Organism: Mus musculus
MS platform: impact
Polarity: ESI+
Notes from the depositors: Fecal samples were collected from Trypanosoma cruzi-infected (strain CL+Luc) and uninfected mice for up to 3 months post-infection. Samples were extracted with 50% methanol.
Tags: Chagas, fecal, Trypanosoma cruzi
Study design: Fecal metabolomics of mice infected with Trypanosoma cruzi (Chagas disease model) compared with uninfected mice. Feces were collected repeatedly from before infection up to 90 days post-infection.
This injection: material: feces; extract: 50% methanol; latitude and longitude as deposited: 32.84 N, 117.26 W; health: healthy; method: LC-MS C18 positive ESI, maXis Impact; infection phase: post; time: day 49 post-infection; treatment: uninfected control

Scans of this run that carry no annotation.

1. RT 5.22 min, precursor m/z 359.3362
72.0864 | 14%; 81.0763 | 12%; 95.0910 | 10%; 109.1060 | 8%; 123.1225 | 9%; 147.0850 | 6%; 147.1219 | 6%; 245.1925 | 6%; 306.2809 | 11%; 324.2930 | 100%; 325.2959 | 19%; 341.3196 | 49%; 342.3229 | 9%; 344.2625 | 8%

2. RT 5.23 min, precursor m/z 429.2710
85.0347 | 75%; 121.1056 | 52%; 133.1060 | 37%; 135.1202 | 53%; 145.1048 | 36%; 147.1214 | 58%; 159.1215 | 49%; 213.1675 | 63%; 231.1758 | 39%; 249.1889 | 100%; 353.2496 | 49%; 355.2664 | 47%; 413.3064 | 40%; 427.2528 | 51%

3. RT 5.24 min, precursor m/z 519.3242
215.1221 | 3%; 447.2952 | 100%; 448.2985 | 25%; 449.3003 | 4%; 517.3528 | 3%

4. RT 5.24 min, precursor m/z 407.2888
107.0904 | 20%; 145.1051 | 22%; 147.1230 | 27%; 157.1057 | 21%; 197.1355 | 24%; 199.1526 | 32%; 213.1679 | 56%; 227.1457 | 22%; 243.1405 | 26%; 307.2452 | 24%; 325.2576 | 25%; 335.2389 | 27%; 353.2512 | 100%; 371.2609 | 57%

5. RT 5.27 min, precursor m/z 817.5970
159.1218 | 6%; 337.2559 | 15%; 338.2589 | 4%; 353.2498 | 3%; 355.2662 | 100%; 356.2692 | 27%; 357.2726 | 4%; 371.2610 | 5%; 373.2767 | 80%; 374.2802 | 23%; 375.2837 | 3%; 389.2722 | 3%; 391.2870 | 29%; 392.2907 | 8%

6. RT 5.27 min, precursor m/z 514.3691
103.0803 | 11%; 112.1172 | 20%; 116.0758 | 4%; 117.0953 | 4%; 131.0752 | 61%; 132.0782 | 4%; 146.1010 | 13%; 189.1160 | 4%; 229.1578 | 4%; 259.1843 | 68%; 260.1868 | 10%; 287.1792 | 21%; 447.2954 | 100%; 512.2731 | 4%

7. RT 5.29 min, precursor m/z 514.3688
103.0808 | 11%; 112.1174 | 16%; 116.0760 | 4%; 117.0958 | 4%; 131.0749 | 55%; 132.0780 | 4%; 146.1008 | 13%; 175.1375 | 3%; 189.1154 | 4%; 229.1593 | 3%; 259.1841 | 56%; 260.1872 | 8%; 287.1786 | 16%; 447.2951 | 100%

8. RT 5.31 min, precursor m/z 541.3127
116.0760 | 18%; 120.0860 | 14%; 122.0652 | 9%; 138.0960 | 58%; 140.1124 | 8%; 207.1533 | 14%; 235.1478 | 11%; 251.1794 | 100%; 252.1823 | 17%; 263.1425 | 20%; 279.1735 | 52%; 280.1775 | 9%; 426.2414 | 20%; 427.2469 | 7%

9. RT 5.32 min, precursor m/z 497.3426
103.0807 | 37%; 119.0911 | 14%; 126.0260 | 17%; 131.0755 | 88%; 149.1009 | 100%; 150.1042 | 12%; 161.1372 | 12%; 175.1158 | 12%; 189.1311 | 40%; 203.1478 | 12%; 208.0674 | 11%; 339.2684 | 17%; 464.2873 | 39%; 495.3010 | 12%

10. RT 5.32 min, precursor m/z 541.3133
116.0759 | 19%; 120.0859 | 16%; 138.0963 | 55%; 139.0997 | 7%; 140.1127 | 7%; 207.1530 | 13%; 235.1488 | 9%; 251.1791 | 100%; 252.1828 | 17%; 263.1423 | 21%; 279.1745 | 47%; 280.1782 | 10%; 398.2468 | 7%; 426.2423 | 22%

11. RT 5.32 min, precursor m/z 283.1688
95.0912 | 24%; 105.0745 | 15%; 159.1216 | 28%; 177.0175 | 15%; 187.1098 | 15%; 196.0999 | 16%; 200.1154 | 14%; 203.1054 | 16%; 206.1197 | 35%; 215.1238 | 86%; 223.1203 | 14%; 224.1284 | 100%; 233.1339 | 27%; 235.0050 | 41%

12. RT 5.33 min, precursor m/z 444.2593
122.0648 | 20%; 138.0959 | 100%; 139.0979 | 9%; 140.1120 | 23%; 149.1013 | 10%; 207.1522 | 13%; 251.1777 | 47%; 252.1814 | 13%; 253.1954 | 10%; 279.1769 | 13%; 335.1920 | 15%; 336.1963 | 15%; 354.2096 | 14%; 441.2824 | 23%

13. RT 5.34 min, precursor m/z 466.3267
85.0338 | 50%; 95.0913 | 6%; 123.0486 | 100%; 124.0511 | 10%; 144.1066 | 17%; 149.0640 | 6%; 163.0795 | 7%; 277.2189 | 21%; 305.2139 | 85%; 306.2173 | 29%; 337.2253 | 13%; 407.2451 | 18%; 408.2474 | 5%; 447.2468 | 13%

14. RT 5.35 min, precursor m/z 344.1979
81.0765 | 7%; 95.0895 | 6%; 139.0266 | 12%; 155.1462 | 10%; 187.0414 | 11%; 219.1407 | 6%; 222.1886 | 36%; 223.1738 | 8%; 239.1501 | 100%; 240.1529 | 14%; 240.1995 | 14%; 258.1552 | 5%; 284.1713 | 6%; 344.1945 | 9%

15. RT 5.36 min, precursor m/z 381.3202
135.0866 | 16%; 151.0807 | 60%; 163.0800 | 41%; 165.0950 | 13%; 247.2104 | 18%; 275.2037 | 45%; 292.2305 | 33%; 346.2777 | 100%; 347.2783 | 28%; 348.2903 | 13%; 363.3040 | 92%; 364.3069 | 20%; 379.2490 | 16%; 381.3148 | 22%

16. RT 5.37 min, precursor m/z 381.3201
135.0846 | 21%; 149.0997 | 20%; 151.0800 | 68%; 163.0799 | 66%; 165.0948 | 13%; 175.1167 | 17%; 247.2091 | 23%; 257.1947 | 18%; 275.2047 | 46%; 292.2303 | 33%; 346.2766 | 100%; 347.2794 | 24%; 363.3029 | 99%; 364.3065 | 23%

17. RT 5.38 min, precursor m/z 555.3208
85.0337 | 57%; 105.0751 | 28%; 119.0900 | 35%; 122.0319 | 32%; 130.0547 | 97%; 130.0906 | 20%; 133.1052 | 35%; 144.1064 | 57%; 147.1213 | 18%; 160.0471 | 18%; 164.0423 | 31%; 189.1684 | 100%; 333.2092 | 63%; 394.3002 | 20%

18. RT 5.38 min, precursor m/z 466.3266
85.0335 | 51%; 123.0490 | 100%; 144.1061 | 17%; 159.1231 | 29%; 161.1359 | 19%; 163.0811 | 18%; 173.1365 | 19%; 277.2165 | 21%; 305.2130 | 93%; 306.2173 | 18%; 337.2231 | 43%; 407.2409 | 27%; 447.2426 | 21%; 463.2394 | 16%

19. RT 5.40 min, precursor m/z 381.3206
135.0851 | 19%; 149.1007 | 14%; 151.0800 | 58%; 163.0806 | 54%; 165.0952 | 14%; 175.1162 | 15%; 247.2088 | 18%; 257.1943 | 16%; 275.2043 | 41%; 292.2308 | 33%; 346.2771 | 98%; 347.2816 | 21%; 363.3044 | 100%; 364.3071 | 16%

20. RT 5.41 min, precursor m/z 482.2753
86.1022 | 12%; 158.1008 | 19%; 162.1176 | 8%; 169.1373 | 13%; 176.1111 | 49%; 188.1477 | 25%; 245.1680 | 12%; 289.1946 | 48%; 290.1996 | 10%; 317.1827 | 21%; 335.1920 | 100%; 336.1946 | 16%; 353.2026 | 77%; 354.2057 | 13%

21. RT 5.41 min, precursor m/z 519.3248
135.1206 | 3%; 335.1930 | 3%; 423.2895 | 3%; 445.2784 | 38%; 446.2846 | 8%; 447.2948 | 100%; 448.2556 | 3%; 448.2996 | 21%; 449.3020 | 6%; 516.3365 | 6%; 517.3011 | 54%; 517.3495 | 22%

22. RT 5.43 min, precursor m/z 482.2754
158.1017 | 10%; 162.1190 | 8%; 169.1379 | 8%; 169.1739 | 9%; 176.1117 | 33%; 188.1473 | 15%; 241.1578 | 20%; 289.1933 | 25%; 290.1983 | 7%; 317.1820 | 30%; 335.1931 | 100%; 336.1957 | 17%; 353.2013 | 73%; 354.2032 | 15%

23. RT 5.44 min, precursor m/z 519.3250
135.1204 | 2%; 188.0766 | 3%; 367.2985 | 3%; 393.1248 | 2%; 425.3036 | 3%; 445.2797 | 19%; 446.2837 | 4%; 447.2948 | 100%; 448.2987 | 23%; 449.3055 | 5%; 465.2684 | 2%; 516.3433 | 11%; 517.3026 | 29%; 517.3482 | 15%

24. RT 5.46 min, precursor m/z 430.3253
85.0340 | 44%; 144.1063 | 13%; 147.1214 | 10%; 161.1365 | 9%; 205.1993 | 10%; 223.2092 | 13%; 287.2255 | 41%; 325.2422 | 14%; 355.2658 | 30%; 356.2703 | 20%; 373.2773 | 10%; 374.2799 | 10%; 389.2723 | 10%; 430.3192 | 100%

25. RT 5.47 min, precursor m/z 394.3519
100.0800 | 53%; 105.0749 | 25%; 119.0906 | 40%; 133.1063 | 34%; 145.1054 | 32%; 147.1216 | 61%; 148.1248 | 29%; 159.1205 | 25%; 161.1373 | 52%; 162.1414 | 24%; 199.1528 | 22%; 213.1674 | 36%; 355.2669 | 58%; 356.2703 | 100%

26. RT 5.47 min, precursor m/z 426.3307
133.1063 | 10%; 145.1056 | 9%; 147.1217 | 12%; 159.1208 | 10%; 161.1370 | 13%; 207.1412 | 10%; 213.1665 | 10%; 247.1729 | 15%; 261.1899 | 10%; 355.2664 | 100%; 356.2688 | 27%; 373.2763 | 39%; 374.2794 | 12%; 411.2224 | 8%

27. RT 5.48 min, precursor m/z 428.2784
85.0342 | 8%; 145.1058 | 6%; 147.1212 | 10%; 159.1226 | 8%; 161.1364 | 8%; 213.1678 | 8%; 245.1568 | 9%; 247.1726 | 9%; 261.1883 | 7%; 337.2560 | 6%; 355.2665 | 100%; 356.2695 | 22%; 373.2771 | 24%; 411.2244 | 7%

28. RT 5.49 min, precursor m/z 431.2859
85.0339 | 46%; 95.0914 | 14%; 107.0899 | 14%; 135.1212 | 21%; 159.1210 | 20%; 161.1377 | 14%; 287.2231 | 28%; 325.2400 | 17%; 355.2655 | 100%; 356.2693 | 38%; 357.2739 | 15%; 373.2760 | 19%; 411.2237 | 34%; 429.2349 | 55%

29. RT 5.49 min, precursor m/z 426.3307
133.1052 | 5%; 145.1053 | 6%; 147.1211 | 8%; 159.1213 | 7%; 161.1371 | 6%; 213.1668 | 10%; 245.1582 | 6%; 247.1735 | 8%; 261.1878 | 5%; 355.2667 | 100%; 356.2701 | 20%; 373.2773 | 19%; 374.2806 | 6%; 411.2230 | 6%

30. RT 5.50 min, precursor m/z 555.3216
85.0343 | 87%; 119.0904 | 25%; 122.0320 | 29%; 130.0912 | 68%; 133.1063 | 18%; 144.1069 | 52%; 164.0423 | 23%; 183.0699 | 23%; 189.1683 | 46%; 203.1840 | 27%; 274.1151 | 33%; 333.2112 | 100%; 334.2141 | 24%; 378.2668 | 19%

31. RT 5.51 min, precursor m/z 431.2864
85.0348 | 45%; 107.0909 | 20%; 145.1054 | 15%; 147.1209 | 20%; 159.1208 | 22%; 161.1373 | 16%; 287.2246 | 28%; 355.2659 | 100%; 356.2688 | 40%; 357.2714 | 15%; 373.2772 | 19%; 393.2169 | 15%; 411.2229 | 40%; 429.2368 | 50%

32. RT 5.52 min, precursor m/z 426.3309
133.1057 | 6%; 145.1071 | 5%; 147.1221 | 9%; 159.1218 | 7%; 161.1370 | 7%; 199.1545 | 5%; 213.1675 | 8%; 245.1578 | 8%; 247.1729 | 8%; 261.1884 | 7%; 355.2663 | 100%; 356.2700 | 27%; 373.2775 | 26%; 374.2800 | 7%

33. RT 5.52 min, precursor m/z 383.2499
95.0909 | 9%; 126.0955 | 17%; 145.1056 | 9%; 151.0791 | 8%; 159.1218 | 8%; 163.0791 | 15%; 275.2041 | 9%; 346.2763 | 30%; 347.2802 | 8%; 350.3091 | 24%; 363.3034 | 32%; 367.3365 | 11%; 381.2637 | 8%; 383.2447 | 100%

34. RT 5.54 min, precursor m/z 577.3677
116.0754 | 4%; 120.0858 | 3%; 176.1096 | 5%; 188.1463 | 3%; 245.1691 | 3%; 263.1413 | 7%; 273.1628 | 3%; 289.1941 | 23%; 290.1958 | 3%; 317.1885 | 8%; 464.2529 | 3%; 505.3363 | 100%; 506.3392 | 28%; 507.3451 | 5%

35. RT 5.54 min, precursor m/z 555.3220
85.0340 | 48%; 103.0799 | 14%; 130.0902 | 37%; 131.0750 | 100%; 133.1057 | 15%; 144.1056 | 22%; 189.1682 | 18%; 269.2255 | 21%; 274.1128 | 19%; 277.0909 | 15%; 333.2093 | 51%; 455.3147 | 42%; 456.3197 | 19%; 523.3563 | 17%

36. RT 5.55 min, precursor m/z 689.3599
126.0268 | 11%; 146.0646 | 10%; 174.0592 | 7%; 192.0696 | 16%; 208.0676 | 6%; 209.1379 | 5%; 227.1471 | 9%; 319.2462 | 14%; 337.2563 | 43%; 338.2592 | 9%; 462.2693 | 100%; 463.2732 | 32%; 464.2722 | 10%; 653.3250 | 5%

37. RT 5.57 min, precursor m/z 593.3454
124.0806 | 7%; 180.1064 | 100%; 181.1100 | 12%; 303.1740 | 65%; 304.1765 | 14%; 343.1681 | 19%; 344.1748 | 12%; 345.1784 | 3%; 468.2517 | 14%; 469.2552 | 4%

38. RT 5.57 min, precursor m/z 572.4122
103.0811 | 13%; 117.0957 | 8%; 131.0752 | 100%; 132.0784 | 8%; 175.1382 | 5%; 189.1172 | 10%; 233.1802 | 2%; 247.1558 | 4%; 471.2792 | 3%; 505.3362 | 57%

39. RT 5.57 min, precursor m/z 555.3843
85.0329 | 6%; 103.0813 | 19%; 117.0970 | 8%; 130.0900 | 8%; 131.0754 | 100%; 132.0791 | 7%; 166.0904 | 6%; 277.0928 | 6%; 333.2086 | 6%; 454.3056 | 6%; 455.3159 | 40%; 456.3210 | 5%; 523.3502 | 6%; 553.2555 | 7%

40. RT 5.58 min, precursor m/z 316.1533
121.1031 | 10%; 124.0813 | 30%; 138.0946 | 16%; 147.1173 | 7%; 180.1057 | 100%; 181.1092 | 12%; 196.0685 | 12%; 204.0344 | 19%; 214.0766 | 10%; 222.0467 | 20%; 240.0578 | 63%; 242.0699 | 10%; 256.2696 | 12%; 258.0721 | 18%

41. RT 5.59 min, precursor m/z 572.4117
103.0809 | 17%; 117.0961 | 7%; 131.0753 | 100%; 132.0787 | 6%; 175.1363 | 3%; 189.1162 | 7%; 505.3366 | 72%

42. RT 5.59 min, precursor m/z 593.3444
124.0802 | 5%; 180.1063 | 100%; 181.1098 | 13%; 301.1577 | 2%; 303.1741 | 56%; 304.1772 | 12%; 343.1686 | 13%; 344.1743 | 7%; 345.1805 | 2%; 468.2509 | 9%; 469.2556 | 3%; 470.2675 | 3%

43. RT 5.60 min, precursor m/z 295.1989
123.0488 | 100%; 124.0508 | 7%; 134.0640 | 6%; 137.0634 | 6%; 145.0739 | 5%; 149.0638 | 6%; 153.0722 | 5%; 154.0798 | 10%; 163.0793 | 6%; 174.0952 | 17%; 203.1161 | 17%; 209.0746 | 7%; 249.1084 | 5%; 249.1909 | 7%

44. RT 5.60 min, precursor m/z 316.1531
120.0857 | 9%; 121.0942 | 13%; 124.0798 | 26%; 166.0909 | 9%; 178.0591 | 12%; 180.1061 | 100%; 181.1105 | 19%; 196.0671 | 10%; 206.0546 | 9%; 222.0464 | 28%; 224.0618 | 20%; 240.0587 | 52%; 242.0738 | 17%; 258.0706 | 16%

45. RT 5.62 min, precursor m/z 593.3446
124.0804 | 6%; 180.1062 | 100%; 181.1093 | 11%; 303.1735 | 60%; 304.1766 | 11%; 343.1684 | 11%; 344.1745 | 8%; 345.1808 | 2%; 468.2507 | 9%; 469.2542 | 3%; 470.2661 | 2%

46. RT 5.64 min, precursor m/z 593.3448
124.0806 | 7%; 180.1062 | 100%; 181.1093 | 11%; 303.1735 | 54%; 304.1768 | 11%; 343.1680 | 13%; 344.1744 | 9%; 345.1791 | 2%; 468.2519 | 9%; 469.2558 | 3%

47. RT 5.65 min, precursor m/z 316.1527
124.0806 | 12%; 138.0971 | 12%; 162.0955 | 5%; 166.0907 | 6%; 180.1064 | 100%; 181.1095 | 10%; 196.0688 | 8%; 204.0372 | 13%; 214.0789 | 6%; 222.0469 | 22%; 240.0579 | 41%; 241.0627 | 5%; 242.0759 | 8%; 258.0683 | 19%

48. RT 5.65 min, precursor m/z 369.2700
81.0762 | 8%; 119.0897 | 8%; 133.1048 | 7%; 149.1012 | 10%; 159.1204 | 12%; 161.1374 | 14%; 162.0606 | 9%; 173.0987 | 6%; 187.1557 | 6%; 211.1519 | 7%; 334.3180 | 21%; 351.3401 | 7%; 355.2672 | 16%; 367.2480 | 100%

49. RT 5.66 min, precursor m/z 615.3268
131.0755 | 5%; 146.0620 | 8%; 180.1071 | 8%; 190.0881 | 4%; 202.0877 | 52%; 203.0921 | 6%; 281.1649 | 6%; 313.1550 | 100%; 314.1580 | 18%; 315.1707 | 9%; 325.1555 | 49%; 326.1598 | 12%; 357.2829 | 4%; 490.2329 | 9%

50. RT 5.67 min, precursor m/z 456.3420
85.0340 | 100%; 121.1059 | 40%; 135.1216 | 40%; 144.1063 | 32%; 147.1217 | 20%; 149.1012 | 46%; 149.1371 | 22%; 161.1375 | 20%; 259.2097 | 24%; 277.2197 | 98%; 278.2238 | 23%; 361.2403 | 26%; 379.2506 | 27%; 449.2627 | 22%

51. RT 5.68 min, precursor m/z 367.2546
72.0861 | 52%; 105.0743 | 31%; 109.1059 | 51%; 119.0887 | 41%; 135.1220 | 37%; 137.0995 | 34%; 161.1346 | 37%; 171.1178 | 37%; 241.1946 | 28%; 334.3122 | 65%; 348.2987 | 63%; 365.2365 | 95%; 365.2724 | 100%; 365.3216 | 29%

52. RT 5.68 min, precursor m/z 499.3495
109.1071 | 8%; 121.1060 | 7%; 149.1011 | 11%; 180.1060 | 10%; 189.1330 | 7%; 209.1181 | 19%; 313.2145 | 16%; 333.2444 | 29%; 413.2697 | 25%; 425.1869 | 8%; 479.2830 | 9%; 481.3316 | 12%; 482.3295 | 8%; 497.3255 | 100%

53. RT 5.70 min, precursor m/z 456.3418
85.0340 | 100%; 121.1061 | 32%; 133.1060 | 15%; 135.1217 | 36%; 144.1065 | 32%; 147.1208 | 16%; 149.1005 | 45%; 149.1376 | 20%; 161.1383 | 17%; 189.1316 | 19%; 259.2101 | 16%; 277.2197 | 79%; 361.2407 | 21%; 379.2519 | 23%

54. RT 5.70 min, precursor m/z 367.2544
72.0871 | 21%; 93.0764 | 21%; 95.0922 | 18%; 105.0778 | 19%; 119.0890 | 26%; 121.1058 | 16%; 145.1054 | 18%; 149.1051 | 16%; 159.1224 | 17%; 231.2161 | 16%; 348.2944 | 100%; 349.2942 | 24%; 365.2646 | 73%; 365.3194 | 48%

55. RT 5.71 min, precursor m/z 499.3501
165.0965 | 6%; 175.1523 | 8%; 209.1176 | 7%; 313.2179 | 8%; 333.2425 | 30%; 334.2484 | 9%; 413.2631 | 10%; 425.1937 | 7%; 453.1826 | 6%; 479.2695 | 6%; 481.3288 | 12%; 482.3262 | 6%; 496.3563 | 9%; 497.3252 | 100%

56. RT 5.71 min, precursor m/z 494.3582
85.0344 | 35%; 109.1057 | 13%; 119.0884 | 12%; 121.1051 | 14%; 123.0484 | 71%; 133.1065 | 13%; 149.1000 | 65%; 161.1377 | 13%; 189.1321 | 34%; 305.2523 | 20%; 333.2448 | 100%; 334.2459 | 22%; 435.2773 | 23%; 492.3369 | 13%

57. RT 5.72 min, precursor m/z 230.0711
130.0336 | 17%; 130.0713 | 5%; 156.0859 | 6%; 158.0648 | 33%; 169.0570 | 38%; 170.0626 | 10%; 174.0417 | 22%; 184.0810 | 5%; 197.0875 | 7%; 202.0360 | 100%; 202.0739 | 6%; 203.0382 | 7%; 215.0451 | 7%; 230.0673 | 91%

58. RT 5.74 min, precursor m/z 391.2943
133.1057 | 28%; 145.1062 | 30%; 147.1212 | 57%; 159.1214 | 42%; 161.1371 | 42%; 199.1529 | 28%; 201.1679 | 30%; 213.1684 | 28%; 215.1830 | 48%; 309.2602 | 50%; 327.2719 | 65%; 337.2559 | 39%; 355.2659 | 100%; 373.2764 | 36%

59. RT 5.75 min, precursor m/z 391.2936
133.1057 | 30%; 145.1055 | 24%; 147.1210 | 41%; 159.1217 | 47%; 161.1372 | 42%; 199.1519 | 28%; 213.1679 | 28%; 215.1832 | 39%; 309.2610 | 39%; 327.2710 | 47%; 337.2555 | 39%; 355.2665 | 100%; 356.2686 | 23%; 373.2764 | 26%

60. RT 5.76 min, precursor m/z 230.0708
130.0351 | 18%; 156.0865 | 8%; 158.0647 | 27%; 159.0674 | 5%; 169.0564 | 44%; 170.0640 | 5%; 174.0414 | 21%; 196.0772 | 8%; 197.0858 | 10%; 202.0360 | 84%; 202.0734 | 7%; 203.0400 | 5%; 215.0439 | 12%; 230.0679 | 100%

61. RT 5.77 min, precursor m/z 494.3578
85.0341 | 48%; 123.0487 | 75%; 124.0519 | 6%; 144.1065 | 15%; 149.0664 | 5%; 149.1000 | 6%; 163.0796 | 6%; 305.2504 | 21%; 306.2547 | 4%; 333.2451 | 100%; 334.2501 | 27%; 435.2761 | 23%; 436.2790 | 5%; 465.2523 | 4%

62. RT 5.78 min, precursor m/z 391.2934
105.0752 | 22%; 133.1058 | 35%; 145.1060 | 24%; 147.1219 | 30%; 159.1217 | 67%; 161.1374 | 26%; 173.1367 | 21%; 199.1522 | 23%; 215.1835 | 22%; 327.2716 | 25%; 337.2560 | 27%; 355.2657 | 100%; 356.2701 | 26%; 373.2762 | 23%

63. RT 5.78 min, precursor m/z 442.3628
85.0341 | 100%; 95.0913 | 9%; 97.1072 | 5%; 109.1067 | 8%; 121.1063 | 6%; 123.1213 | 5%; 133.1051 | 5%; 135.1217 | 5%; 144.1066 | 23%; 147.1199 | 6%; 149.1002 | 10%; 149.1376 | 5%; 161.1359 | 6%; 263.2398 | 8%

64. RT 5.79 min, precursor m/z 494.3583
85.0339 | 43%; 123.0489 | 75%; 124.0528 | 8%; 144.1071 | 15%; 149.0997 | 8%; 163.0797 | 5%; 165.0948 | 8%; 305.2514 | 22%; 306.2526 | 6%; 333.2458 | 100%; 334.2493 | 25%; 351.2544 | 5%; 435.2766 | 23%; 436.2823 | 7%

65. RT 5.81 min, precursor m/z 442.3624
81.0757 | 5%; 83.0915 | 5%; 85.0340 | 100%; 95.0908 | 9%; 97.1067 | 7%; 109.1061 | 6%; 123.1212 | 6%; 133.1050 | 7%; 135.1220 | 6%; 144.1060 | 19%; 145.1069 | 5%; 149.1011 | 14%; 149.1370 | 5%; 189.1305 | 6%

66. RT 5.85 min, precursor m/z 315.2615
67.0609 | 21%; 81.0757 | 66%; 93.0753 | 35%; 95.0911 | 100%; 107.0902 | 31%; 109.1063 | 76%; 119.0898 | 26%; 121.1059 | 37%; 123.1211 | 28%; 133.1060 | 25%; 135.1216 | 38%; 147.1211 | 24%; 261.2259 | 23%; 279.2339 | 20%

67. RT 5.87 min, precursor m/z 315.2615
81.0756 | 76%; 93.0749 | 35%; 95.0912 | 100%; 107.0906 | 38%; 109.1059 | 81%; 119.0903 | 25%; 121.1061 | 57%; 123.1204 | 32%; 133.1052 | 32%; 135.1213 | 51%; 147.1217 | 33%; 149.1373 | 25%; 159.1213 | 33%; 161.1368 | 32%

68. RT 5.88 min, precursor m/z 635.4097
131.0752 | 4%; 337.2383 | 5%; 563.3784 | 100%; 564.3809 | 33%; 565.3838 | 5%

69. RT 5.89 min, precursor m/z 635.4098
131.0750 | 3%; 563.3785 | 100%; 564.3823 | 34%; 565.3832 | 6%

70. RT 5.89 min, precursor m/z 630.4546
103.0807 | 17%; 117.0956 | 8%; 131.0749 | 100%; 132.0785 | 7%; 175.1381 | 6%; 189.1160 | 9%; 190.1210 | 2%; 247.1598 | 7%; 305.1998 | 3%; 397.3513 | 2%; 563.3772 | 39%; 613.4132 | 2%

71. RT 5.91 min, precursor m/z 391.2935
145.1059 | 54%; 147.1213 | 16%; 149.1371 | 23%; 159.1211 | 14%; 161.1367 | 11%; 199.1522 | 22%; 201.1675 | 16%; 213.1677 | 17%; 215.1831 | 20%; 309.2610 | 100%; 310.2646 | 25%; 337.2556 | 24%; 355.2661 | 56%; 356.2693 | 14%

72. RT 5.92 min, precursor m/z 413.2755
145.1068 | 41%; 147.1213 | 44%; 159.1210 | 39%; 161.1382 | 37%; 215.1824 | 51%; 309.2625 | 54%; 355.2660 | 96%; 356.2706 | 52%; 357.2780 | 46%; 392.2496 | 60%; 392.7515 | 86%; 401.2562 | 41%; 401.7571 | 100%; 411.2241 | 72%

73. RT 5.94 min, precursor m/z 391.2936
145.1057 | 60%; 147.1212 | 18%; 149.1370 | 24%; 159.1216 | 15%; 161.1368 | 12%; 199.1523 | 22%; 201.1674 | 17%; 213.1677 | 19%; 215.1834 | 23%; 309.2610 | 100%; 310.2647 | 24%; 337.2557 | 24%; 355.2662 | 52%; 356.2693 | 14%

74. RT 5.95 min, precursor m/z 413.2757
107.0911 | 37%; 145.1046 | 43%; 147.1207 | 46%; 159.1214 | 49%; 161.1374 | 37%; 309.2623 | 53%; 355.2655 | 100%; 356.2674 | 56%; 357.2801 | 55%; 392.2503 | 37%; 392.7516 | 84%; 401.2539 | 42%; 401.7555 | 72%; 411.2254 | 88%

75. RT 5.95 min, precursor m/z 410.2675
145.1062 | 33%; 147.1212 | 16%; 149.1370 | 18%; 161.1371 | 14%; 199.1520 | 16%; 215.1841 | 19%; 309.2609 | 100%; 310.2655 | 24%; 337.2574 | 34%; 355.2655 | 90%; 356.2700 | 23%; 373.2771 | 23%; 392.2502 | 18%; 401.2559 | 17%

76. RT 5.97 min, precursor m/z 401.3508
95.0901 | 30%; 107.0911 | 32%; 109.1061 | 31%; 121.1059 | 35%; 133.1063 | 44%; 135.1214 | 37%; 147.1220 | 58%; 149.1370 | 48%; 161.1375 | 62%; 201.1680 | 42%; 215.1835 | 47%; 255.2164 | 30%; 365.3231 | 34%; 383.3341 | 100%

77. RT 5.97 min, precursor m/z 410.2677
145.1057 | 37%; 147.1212 | 20%; 149.1361 | 18%; 161.1375 | 15%; 199.1524 | 19%; 201.1675 | 16%; 213.1674 | 19%; 215.1829 | 23%; 309.2609 | 100%; 310.2646 | 24%; 337.2553 | 27%; 355.2666 | 88%; 356.2696 | 18%; 373.2748 | 20%

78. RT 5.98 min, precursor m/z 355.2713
107.0891 | 17%; 133.1073 | 19%; 135.1198 | 18%; 145.1054 | 100%; 147.1230 | 33%; 149.1371 | 38%; 159.1213 | 21%; 161.1362 | 25%; 187.1509 | 20%; 199.1520 | 21%; 201.1667 | 29%; 309.2617 | 99%; 320.2592 | 19%; 338.2728 | 18%

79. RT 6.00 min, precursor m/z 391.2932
145.1059 | 85%; 147.1216 | 100%; 159.1213 | 28%; 161.1371 | 25%; 199.1524 | 46%; 213.1682 | 42%; 215.1828 | 24%; 307.2464 | 25%; 309.2609 | 73%; 325.2555 | 91%; 335.2395 | 22%; 353.2499 | 29%; 355.2662 | 40%; 371.2610 | 22%

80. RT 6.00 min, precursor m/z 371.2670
105.0745 | 18%; 145.1060 | 60%; 147.1210 | 100%; 159.1209 | 25%; 161.1363 | 17%; 193.0543 | 23%; 197.1366 | 19%; 199.1517 | 30%; 213.1659 | 23%; 307.2452 | 19%; 309.2587 | 16%; 325.2558 | 66%; 353.2491 | 14%; 355.2642 | 15%

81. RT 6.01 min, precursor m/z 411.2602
95.0911 | 47%; 107.0908 | 37%; 119.0896 | 47%; 121.1055 | 41%; 133.1049 | 44%; 145.1064 | 80%; 149.1376 | 40%; 159.1221 | 41%; 215.1847 | 40%; 309.2626 | 82%; 337.2550 | 46%; 355.2653 | 100%; 356.2692 | 47%; 367.2169 | 44%

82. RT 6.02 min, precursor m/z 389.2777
133.1059 | 24%; 145.1060 | 66%; 147.1215 | 98%; 159.1213 | 25%; 199.1523 | 45%; 211.1524 | 20%; 213.1672 | 33%; 307.2469 | 22%; 309.2609 | 53%; 325.2560 | 100%; 326.2586 | 21%; 353.2511 | 32%; 355.2665 | 32%; 371.2615 | 24%

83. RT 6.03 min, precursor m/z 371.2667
85.0334 | 19%; 95.0888 | 24%; 133.1057 | 29%; 145.1060 | 49%; 147.1211 | 100%; 159.1212 | 32%; 161.1370 | 28%; 185.1373 | 21%; 199.1508 | 37%; 201.1655 | 18%; 211.1519 | 19%; 213.1678 | 41%; 325.2552 | 65%; 355.2657 | 66%

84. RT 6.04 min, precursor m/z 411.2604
91.0595 | 11%; 95.0906 | 15%; 107.0908 | 16%; 119.0905 | 100%; 135.0858 | 26%; 145.1060 | 23%; 147.1226 | 12%; 159.1201 | 12%; 161.1356 | 13%; 309.2609 | 19%; 335.1935 | 20%; 355.2657 | 18%; 367.2209 | 16%; 409.2537 | 12%

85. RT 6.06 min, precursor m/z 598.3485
146.0647 | 42%; 147.0679 | 6%; 162.0595 | 100%; 163.0629 | 10%; 190.0537 | 64%; 191.0579 | 7%; 199.1512 | 3%; 208.0641 | 90%; 209.0678 | 11%; 227.1431 | 3%; 337.2544 | 7%; 355.2652 | 83%; 356.2682 | 21%; 462.2698 | 5%

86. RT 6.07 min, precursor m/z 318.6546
107.0908 | 11%; 121.1064 | 10%; 202.0215 | 13%; 204.0004 | 16%; 210.0481 | 11%; 220.0345 | 13%; 222.0101 | 20%; 238.0425 | 18%; 254.0372 | 12%; 256.0535 | 26%; 264.0215 | 45%; 282.0323 | 100%; 283.0346 | 17%; 300.0439 | 17%

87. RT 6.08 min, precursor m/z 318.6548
107.0910 | 10%; 147.1230 | 12%; 202.0218 | 14%; 210.0484 | 13%; 220.0329 | 16%; 222.0119 | 13%; 228.0582 | 10%; 238.0410 | 20%; 246.0101 | 15%; 254.0388 | 17%; 256.0536 | 29%; 264.0215 | 46%; 282.0315 | 100%; 300.0407 | 18%

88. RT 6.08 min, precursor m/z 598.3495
146.0645 | 18%; 159.1213 | 3%; 162.0596 | 100%; 163.0628 | 10%; 190.0540 | 59%; 191.0570 | 8%; 208.0641 | 90%; 209.0679 | 12%; 245.1560 | 5%; 247.1743 | 3%; 337.2534 | 5%; 355.2663 | 68%; 356.2695 | 21%; 462.2732 | 3%

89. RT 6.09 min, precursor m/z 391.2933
85.0337 | 53%; 133.1050 | 31%; 145.1059 | 81%; 147.1211 | 100%; 149.1363 | 26%; 159.1222 | 39%; 199.1513 | 32%; 201.1680 | 27%; 213.1681 | 27%; 309.2594 | 66%; 325.2543 | 88%; 337.2563 | 26%; 353.2514 | 34%; 355.2659 | 73%

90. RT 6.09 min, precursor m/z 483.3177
95.0895 | 16%; 149.1012 | 100%; 189.1309 | 30%; 199.9934 | 21%; 333.2445 | 48%; 355.2629 | 16%; 442.1969 | 20%; 460.2083 | 66%; 461.2100 | 18%; 462.2097 | 15%; 462.3454 | 18%; 478.2156 | 90%; 479.2115 | 22%; 481.2972 | 40%

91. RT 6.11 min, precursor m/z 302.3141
88.0813 | 55%; 91.0601 | 15%; 102.0949 | 16%; 106.0909 | 71%; 107.0915 | 14%; 119.0886 | 16%; 133.1052 | 16%; 135.1232 | 23%; 240.2746 | 17%; 258.2780 | 16%; 284.2968 | 100%; 285.3009 | 18%
